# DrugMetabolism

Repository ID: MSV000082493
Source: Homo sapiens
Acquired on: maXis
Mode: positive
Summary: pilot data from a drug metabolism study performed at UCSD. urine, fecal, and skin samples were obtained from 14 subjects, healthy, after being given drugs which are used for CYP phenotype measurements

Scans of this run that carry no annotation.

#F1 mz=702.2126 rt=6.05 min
mass=149.044, height=17 | mass=223.064, height=47 | mass=224.061, height=14 | mass=281.048, height=15 | mass=285.009, height=17 | mass=297.081, height=31 | mass=343.007, height=15 | mass=355.072, height=98 | mass=357.075, height=15 | mass=359.031, height=39 | mass=368.779, height=13 | mass=371.100, height=100 | mass=373.068, height=13 | mass=373.117, height=13 | mass=400.988, height=13 | mass=429.080, height=19 | mass=445.116, height=63 | mass=503.129, height=13 | mass=559.513, height=15 | mass=572.672, height=15 | mass=615.523, height=14 | mass=699.517, height=14

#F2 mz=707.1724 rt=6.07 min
mass=149.047, height=6 | mass=208.132, height=5 | mass=224.089, height=5 | mass=226.946, height=6 | mass=285.817, height=10 | mass=299.057, height=5 | mass=300.062, height=5 | mass=323.840, height=4 | mass=331.747, height=5 | mass=344.772, height=6 | mass=347.099, height=4 | mass=356.071, height=4 | mass=373.112, height=9 | mass=447.130, height=8 | mass=518.056, height=4 | mass=560.522, height=5 | mass=644.015, height=5 | mass=664.767, height=5 | mass=669.013, height=6 | mass=671.014, height=5 | mass=680.092, height=8 | mass=707.171, height=100

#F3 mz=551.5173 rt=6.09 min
mass=98.921, height=39 | mass=107.966, height=22 | mass=163.965, height=27 | mass=169.052, height=33 | mass=192.896, height=30 | mass=229.107, height=26 | mass=242.850, height=25 | mass=253.271, height=29 | mass=296.266, height=67 | mass=297.265, height=29 | mass=297.298, height=41 | mass=298.339, height=25 | mass=299.267, height=44 | mass=299.301, height=67 | mass=310.917, height=28 | mass=324.316, height=37 | mass=384.727, height=25 | mass=509.305, height=30 | mass=518.885, height=24 | mass=535.507, height=51 | mass=536.518, height=25 | mass=551.514, height=100

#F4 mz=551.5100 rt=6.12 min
mass=115.966, height=70 | mass=180.848, height=40 | mass=193.128, height=100 | mass=202.904, height=63 | mass=217.081, height=80 | mass=238.905, height=67 | mass=244.842, height=67 | mass=245.960, height=80 | mass=267.121, height=70 | mass=281.296, height=82 | mass=296.257, height=43 | mass=297.242, height=58 | mass=299.301, height=78 | mass=313.288, height=95 | mass=340.781, height=63 | mass=381.294, height=67 | mass=407.203, height=55 | mass=437.185, height=85 | mass=462.759, height=75 | mass=548.264, height=73

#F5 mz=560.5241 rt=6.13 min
mass=82.944, height=6 | mass=140.075, height=4 | mass=206.893, height=4 | mass=219.066, height=5 | mass=270.870, height=5 | mass=273.753, height=4 | mass=276.931, height=3 | mass=282.280, height=4 | mass=287.885, height=4 | mass=290.044, height=5 | mass=310.306, height=3 | mass=332.232, height=3 | mass=342.768, height=5 | mass=359.199, height=5 | mass=407.976, height=4 | mass=435.373, height=4 | mass=437.220, height=7 | mass=512.660, height=4 | mass=537.982, height=4 | mass=557.447, height=4 | mass=558.305, height=4 | mass=560.520, height=100

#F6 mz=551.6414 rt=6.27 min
mass=80.948, height=52 | mass=109.102, height=87 | mass=145.101, height=97 | mass=184.890, height=60 | mass=216.920, height=58 | mass=224.937, height=90 | mass=228.775, height=42 | mass=282.252, height=50 | mass=284.295, height=55 | mass=289.009, height=62 | mass=297.244, height=45 | mass=298.346, height=100 | mass=379.761, height=67 | mass=381.291, height=62 | mass=428.997, height=85 | mass=536.518, height=67 | mass=548.615, height=87

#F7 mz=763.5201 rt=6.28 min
mass=101.072, height=100 | mass=184.074, height=12 | mass=185.901, height=9 | mass=233.151, height=12 | mass=251.123, height=9 | mass=275.806, height=10 | mass=291.191, height=13 | mass=320.191, height=12 | mass=364.289, height=11 | mass=384.990, height=13 | mass=389.055, height=14 | mass=400.301, height=8 | mass=426.802, height=13 | mass=427.745, height=9 | mass=445.287, height=12 | mass=658.724, height=12 | mass=663.453, height=10 | mass=693.349, height=11 | mass=716.504, height=12 | mass=760.596, height=9 | mass=761.154, height=14 | mass=761.526, height=10

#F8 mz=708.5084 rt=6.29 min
mass=190.900, height=22 | mass=208.874, height=9 | mass=330.988, height=9 | mass=341.114, height=14 | mass=365.009, height=10 | mass=369.800, height=9 | mass=376.761, height=9 | mass=376.856, height=9 | mass=383.134, height=14 | mass=495.266, height=28 | mass=496.264, height=28 | mass=519.267, height=9 | mass=551.325, height=25 | mass=552.335, height=10 | mass=576.592, height=11 | mass=607.393, height=72 | mass=608.388, height=26 | mass=609.406, height=12 | mass=663.454, height=100 | mass=664.452, height=54 | mass=665.445, height=12 | mass=708.505, height=52

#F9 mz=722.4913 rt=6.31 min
mass=495.273, height=5 | mass=551.330, height=5 | mass=607.387, height=6 | mass=608.392, height=4 | mass=609.406, height=3 | mass=663.455, height=15 | mass=664.455, height=9 | mass=685.437, height=100 | mass=686.442, height=37

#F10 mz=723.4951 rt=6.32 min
mass=551.332, height=5 | mass=607.395, height=4 | mass=663.452, height=15 | mass=664.462, height=6 | mass=685.435, height=100 | mass=686.439, height=37 | mass=687.442, height=4

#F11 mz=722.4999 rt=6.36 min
mass=327.078, height=3 | mass=551.334, height=7 | mass=552.329, height=6 | mass=607.388, height=8 | mass=663.456, height=24 | mass=664.455, height=7 | mass=685.435, height=100 | mass=686.441, height=37

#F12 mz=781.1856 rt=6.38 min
mass=123.091, height=6 | mass=124.087, height=10 | mass=168.064, height=6 | mass=184.069, height=11 | mass=184.890, height=6 | mass=192.893, height=6 | mass=223.069, height=9 | mass=272.118, height=6 | mass=298.089, height=12 | mass=348.785, height=7 | mass=356.065, height=7 | mass=357.068, height=12 | mass=371.101, height=14 | mass=373.096, height=8 | mass=400.733, height=7 | mass=439.196, height=7 | mass=446.131, height=10 | mass=504.125, height=6 | mass=605.551, height=9 | mass=723.503, height=6 | mass=739.688, height=6 | mass=781.185, height=100

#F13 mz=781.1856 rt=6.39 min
mass=116.086, height=2 | mass=124.084, height=4 | mass=186.125, height=2 | mass=223.066, height=2 | mass=297.084, height=3 | mass=341.023, height=2 | mass=355.071, height=10 | mass=356.065, height=3 | mass=357.069, height=5 | mass=359.036, height=4 | mass=361.027, height=3 | mass=371.101, height=4 | mass=372.099, height=8 | mass=372.799, height=3 | mass=373.101, height=6 | mass=429.091, height=3 | mass=445.117, height=2 | mass=447.126, height=6 | mass=503.102, height=2 | mass=769.484, height=2 | mass=777.515, height=2 | mass=781.189, height=100

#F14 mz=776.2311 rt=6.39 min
mass=223.066, height=42 | mass=225.042, height=21 | mass=266.997, height=19 | mass=281.049, height=20 | mass=297.081, height=53 | mass=299.060, height=73 | mass=300.064, height=21 | mass=341.019, height=27 | mass=355.069, height=100 | mass=356.071, height=32 | mass=357.066, height=35 | mass=359.024, height=30 | mass=362.028, height=21 | mass=371.101, height=18 | mass=372.094, height=18 | mass=372.112, height=22 | mass=373.099, height=25 | mass=415.037, height=18 | mass=429.090, height=27 | mass=441.303, height=23 | mass=447.124, height=24 | mass=503.105, height=21

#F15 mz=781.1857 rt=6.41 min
mass=80.946, height=3 | mass=124.085, height=3 | mass=148.920, height=3 | mass=149.042, height=3 | mass=184.072, height=7 | mass=225.041, height=6 | mass=282.051, height=3 | mass=297.079, height=4 | mass=342.773, height=4 | mass=352.801, height=4 | mass=357.062, height=7 | mass=371.105, height=6 | mass=372.113, height=9 | mass=373.107, height=8 | mass=429.095, height=3 | mass=430.090, height=3 | mass=431.084, height=5 | mass=445.129, height=5 | mass=446.121, height=7 | mass=614.556, height=3 | mass=679.604, height=3 | mass=781.186, height=100

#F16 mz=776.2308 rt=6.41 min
mass=207.036, height=26 | mass=223.067, height=42 | mass=239.097, height=19 | mass=266.995, height=63 | mass=281.053, height=25 | mass=292.783, height=19 | mass=297.085, height=41 | mass=299.061, height=53 | mass=355.069, height=100 | mass=356.065, height=42 | mass=357.075, height=31 | mass=359.024, height=22 | mass=360.030, height=22 | mass=371.102, height=67 | mass=372.094, height=24 | mass=373.103, height=32 | mass=375.102, height=21 | mass=429.079, height=36 | mass=437.201, height=22 | mass=445.126, height=53 | mass=447.116, height=22 | mass=519.149, height=35

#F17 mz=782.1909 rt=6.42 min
mass=82.944, height=8 | mass=122.100, height=8 | mass=124.086, height=17 | mass=167.055, height=8 | mass=190.907, height=8 | mass=223.058, height=7 | mass=291.098, height=7 | mass=302.311, height=7 | mass=342.775, height=13 | mass=355.063, height=13 | mass=357.074, height=11 | mass=359.035, height=12 | mass=360.024, height=12 | mass=371.097, height=7 | mass=372.104, height=12 | mass=373.109, height=16 | mass=491.910, height=7 | mass=577.723, height=9 | mass=647.567, height=7 | mass=663.459, height=14 | mass=689.589, height=8 | mass=782.191, height=100

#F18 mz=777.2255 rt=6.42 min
mass=83.019, height=36 | mass=114.067, height=20 | mass=223.064, height=25 | mass=239.093, height=26 | mass=272.869, height=18 | mass=299.059, height=30 | mass=300.060, height=27 | mass=320.768, height=18 | mass=341.019, height=48 | mass=355.071, height=22 | mass=356.067, height=26 | mass=357.072, height=29 | mass=371.100, height=100 | mass=372.095, height=34 | mass=373.106, height=29 | mass=385.180, height=19 | mass=429.090, height=22 | mass=505.115, height=24 | mass=521.119, height=19 | mass=613.264, height=19 | mass=633.502, height=20 | mass=774.369, height=19

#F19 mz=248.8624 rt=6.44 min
mass=80.947, height=16 | mass=124.087, height=100 | mass=125.091, height=29 | mass=148.085, height=8 | mass=149.092, height=9 | mass=162.904, height=8 | mass=165.114, height=7

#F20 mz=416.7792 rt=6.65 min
mass=80.947, height=100 | mass=90.976, height=9 | mass=107.968, height=7 | mass=147.065, height=10 | mass=187.990, height=6 | mass=204.005, height=5 | mass=206.998, height=12 | mass=208.916, height=8 | mass=228.831, height=7 | mass=242.863, height=11 | mass=262.885, height=7 | mass=279.911, height=7 | mass=357.132, height=8 | mass=359.209, height=10 | mass=364.218, height=6 | mass=415.275, height=7

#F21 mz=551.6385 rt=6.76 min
mass=80.947, height=27 | mass=100.914, height=18 | mass=115.087, height=39 | mass=190.906, height=49 | mass=211.127, height=34 | mass=216.925, height=35 | mass=284.808, height=31 | mass=296.288, height=46 | mass=298.351, height=100 | mass=314.940, height=33 | mass=327.099, height=48 | mass=342.780, height=27 | mass=381.181, height=33 | mass=383.002, height=32 | mass=386.781, height=21 | mass=431.965, height=22 | mass=437.210, height=26 | mass=445.222, height=39 | mass=534.335, height=38 | mass=548.530, height=25

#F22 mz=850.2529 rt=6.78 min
mass=80.948, height=21 | mass=88.004, height=21 | mass=223.063, height=41 | mass=266.028, height=24 | mass=281.054, height=33 | mass=284.818, height=28 | mass=297.096, height=29 | mass=299.062, height=87 | mass=338.835, height=22 | mass=346.776, height=21 | mass=355.075, height=100 | mass=356.076, height=55 | mass=357.069, height=67 | mass=359.031, height=28 | mass=371.102, height=97 | mass=372.099, height=31 | mass=373.110, height=22 | mass=430.073, height=30 | mass=445.120, height=32 | mass=445.144, height=41 | mass=518.992, height=21 | mass=616.123, height=28

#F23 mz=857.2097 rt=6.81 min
mass=190.909, height=19 | mass=220.058, height=8 | mass=261.094, height=10 | mass=264.265, height=9 | mass=285.013, height=8 | mass=288.937, height=7 | mass=343.008, height=14 | mass=357.062, height=8 | mass=368.979, height=9 | mass=371.162, height=8 | mass=374.093, height=8 | mass=410.853, height=11 | mass=412.750, height=8 | mass=445.118, height=9 | mass=525.017, height=8 | mass=527.746, height=8 | mass=607.993, height=8 | mass=632.997, height=9 | mass=653.344, height=8 | mass=754.969, height=10 | mass=855.201, height=100 | mass=857.214, height=76

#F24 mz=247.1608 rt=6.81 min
mass=80.948, height=21 | mass=83.060, height=8 | mass=107.969, height=5 | mass=121.975, height=8 | mass=124.087, height=100 | mass=125.089, height=27 | mass=126.056, height=5 | mass=129.937, height=7 | mass=135.971, height=8 | mass=148.052, height=7 | mass=181.918, height=5

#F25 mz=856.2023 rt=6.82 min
mass=90.976, height=12 | mass=149.044, height=9 | mass=206.895, height=10 | mass=236.934, height=10 | mass=251.087, height=9 | mass=268.976, height=14 | mass=298.134, height=10 | mass=302.962, height=12 | mass=357.063, height=22 | mass=371.104, height=66 | mass=373.099, height=13 | mass=374.101, height=14 | mass=379.807, height=10 | mass=383.000, height=9 | mass=412.208, height=9 | mass=446.109, height=9 | mass=505.095, height=14 | mass=516.831, height=9 | mass=571.108, height=11 | mass=643.805, height=9 | mass=853.123, height=17 | mass=856.211, height=100

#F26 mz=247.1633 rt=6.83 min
mass=80.949, height=9 | mass=107.966, height=5 | mass=124.086, height=100 | mass=125.089, height=12 | mass=148.085, height=12 | mass=163.971, height=4 | mass=188.143, height=6 | mass=235.892, height=5 | mass=237.877, height=8

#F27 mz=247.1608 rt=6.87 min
mass=80.948, height=13 | mass=107.972, height=7 | mass=124.087, height=100 | mass=125.091, height=13 | mass=127.025, height=8 | mass=148.075, height=5 | mass=206.141, height=15

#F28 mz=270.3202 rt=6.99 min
mass=140.986, height=5 | mass=186.220, height=11 | mass=270.319, height=100

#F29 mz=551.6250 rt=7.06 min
mass=80.950, height=21 | mass=102.074, height=11 | mass=119.963, height=16 | mass=137.056, height=10 | mass=224.103, height=12 | mass=243.942, height=11 | mass=248.136, height=10 | mass=257.927, height=15 | mass=271.979, height=11 | mass=278.871, height=10 | mass=293.874, height=12 | mass=298.358, height=17 | mass=298.859, height=11 | mass=313.287, height=11 | mass=324.274, height=11 | mass=359.000, height=10 | mass=424.088, height=10 | mass=424.781, height=11 | mass=440.820, height=10 | mass=485.979, height=11 | mass=548.621, height=11 | mass=551.631, height=100

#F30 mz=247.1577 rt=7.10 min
mass=80.948, height=17 | mass=107.961, height=4 | mass=124.087, height=100 | mass=125.087, height=9 | mass=148.082, height=7 | mass=177.138, height=6 | mass=189.113, height=13 | mass=203.058, height=8 | mass=208.966, height=6

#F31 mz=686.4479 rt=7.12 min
mass=80.947, height=15 | mass=200.948, height=12 | mass=226.959, height=11 | mass=239.092, height=10 | mass=242.848, height=9 | mass=246.962, height=13 | mass=248.866, height=9 | mass=290.841, height=10 | mass=294.973, height=16 | mass=296.869, height=12 | mass=321.002, height=9 | mass=325.901, height=17 | mass=342.768, height=12 | mass=358.807, height=12 | mass=379.827, height=10 | mass=390.806, height=12 | mass=404.896, height=9 | mass=449.846, height=10 | mass=603.598, height=15 | mass=610.146, height=9 | mass=650.100, height=9 | mass=686.439, height=100

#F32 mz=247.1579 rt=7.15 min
mass=80.947, height=28 | mass=124.052, height=4 | mass=124.087, height=100 | mass=125.085, height=13 | mass=126.093, height=4 | mass=207.143, height=4 | mass=230.141, height=4 | mass=247.161, height=8

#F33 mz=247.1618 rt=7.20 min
mass=80.948, height=4 | mass=97.105, height=3 | mass=124.087, height=100 | mass=125.090, height=16 | mass=148.083, height=6 | mass=149.094, height=9 | mass=155.014, height=4 | mass=166.113, height=4 | mass=189.114, height=6 | mass=195.869, height=4 | mass=231.104, height=6

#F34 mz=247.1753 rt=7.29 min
mass=80.955, height=12 | mass=124.087, height=100 | mass=125.094, height=14 | mass=148.087, height=6 | mass=149.087, height=7 | mass=158.986, height=5 | mass=165.116, height=7 | mass=166.106, height=8 | mass=177.128, height=5 | mass=184.096, height=4 | mass=205.143, height=6 | mass=206.138, height=11 | mass=207.146, height=6 | mass=228.097, height=8 | mass=229.071, height=6 | mass=230.141, height=5

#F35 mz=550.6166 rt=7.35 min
mass=80.946, height=46 | mass=82.945, height=23 | mass=90.977, height=88 | mass=158.954, height=29 | mass=164.893, height=26 | mass=196.865, height=32 | mass=200.122, height=52 | mass=216.914, height=38 | mass=226.957, height=43 | mass=232.027, height=24 | mass=276.942, height=38 | mass=296.328, height=39 | mass=298.348, height=100 | mass=335.164, height=26 | mass=339.301, height=32 | mass=372.264, height=35 | mass=374.243, height=38 | mass=385.710, height=30 | mass=394.700, height=25 | mass=416.983, height=42 | mass=515.615, height=19 | mass=548.602, height=40

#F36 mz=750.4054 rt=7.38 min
mass=126.976, height=7 | mass=165.923, height=9 | mass=184.076, height=8 | mass=213.113, height=8 | mass=216.927, height=20 | mass=227.029, height=10 | mass=317.073, height=8 | mass=337.090, height=9 | mass=352.799, height=8 | mass=413.778, height=10 | mass=566.806, height=8 | mass=632.444, height=8 | mass=647.426, height=8 | mass=678.962, height=12 | mass=694.355, height=10 | mass=703.797, height=9 | mass=709.386, height=100 | mass=710.377, height=38 | mass=711.371, height=46 | mass=712.372, height=13 | mass=714.380, height=7 | mass=726.788, height=7

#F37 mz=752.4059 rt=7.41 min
mass=184.892, height=7 | mass=204.033, height=8 | mass=216.927, height=15 | mass=218.925, height=8 | mass=226.955, height=9 | mass=242.970, height=10 | mass=299.022, height=7 | mass=341.789, height=6 | mass=377.167, height=7 | mass=401.751, height=6 | mass=452.848, height=6 | mass=458.893, height=9 | mass=466.707, height=6 | mass=683.278, height=8 | mass=693.350, height=24 | mass=694.347, height=11 | mass=709.380, height=100 | mass=710.387, height=58 | mass=711.378, height=51 | mass=712.382, height=22 | mass=713.385, height=9 | mass=730.962, height=8
